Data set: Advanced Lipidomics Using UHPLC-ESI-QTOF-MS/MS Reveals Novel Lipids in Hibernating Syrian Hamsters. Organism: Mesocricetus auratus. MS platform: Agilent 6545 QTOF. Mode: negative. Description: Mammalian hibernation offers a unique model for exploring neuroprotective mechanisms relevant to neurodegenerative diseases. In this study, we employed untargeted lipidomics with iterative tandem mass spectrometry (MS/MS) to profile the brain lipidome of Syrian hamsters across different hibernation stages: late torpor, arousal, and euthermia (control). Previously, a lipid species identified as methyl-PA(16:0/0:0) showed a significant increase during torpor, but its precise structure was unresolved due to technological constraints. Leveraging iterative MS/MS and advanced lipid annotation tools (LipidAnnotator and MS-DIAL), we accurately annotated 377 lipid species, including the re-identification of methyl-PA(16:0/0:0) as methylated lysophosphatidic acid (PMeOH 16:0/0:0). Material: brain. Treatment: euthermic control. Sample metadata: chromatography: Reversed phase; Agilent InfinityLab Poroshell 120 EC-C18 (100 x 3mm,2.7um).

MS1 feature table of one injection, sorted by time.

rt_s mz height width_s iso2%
276 579.360 1.0e3 4 -
276 439.320 9.2e2 22 -
276 715.973 1.8e3 168 -
278 412.351 9.6e2 46 -
279 167.975 1.3e3 37 -
279 899.528 1.0e3 5 -
279 814.521 1.8e3 29 -
279 569.399 1.7e3 4 -
279 349.310 1.6e3 5 -
280 170.832 1.5e3 36 -
280 265.007 1.1e3 18 -
280 942.005 1.1e3 52 -
280 802.518 1.0e3 14 -
280 889.508 1.0e3 3 -
280 461.334 9.2e2 37 -
282 915.598 2.8e3 3 25
282 387.326 1.7e3 4 -
282 581.403 1.4e3 5 -
282 848.564 9.2e2 7 -
284 917.538 3.8e3 3 18
284 457.353 1.5e3 4 -
284 479.371 1.0e3 4 -
285 414.358 2.0e3 4 -
285 168.835 1.1e3 42 -
285 915.522 9.8e2 4 -
286 901.543 2.2e3 3 21
286 228.938 1.2e3 29 -
286 361.311 1.3e3 5 -
286 903.464 1.0e3 6 -
287 393.300 1.5e3 2 -
288 794.497 1.8e3 6 -
288 903.965 9.8e2 5 -
289 1229.578 9.5e2 6 -
289 440.375 3.2e3 4 -
289 149.978 2.3e3 98 -
289 750.481 1.8e3 3 26
290 183.102 1.4e3 79 -
290 516.301 9.9e2 35 -
290 872.563 9.5e2 4 -
290 856.568 9.2e2 4 36
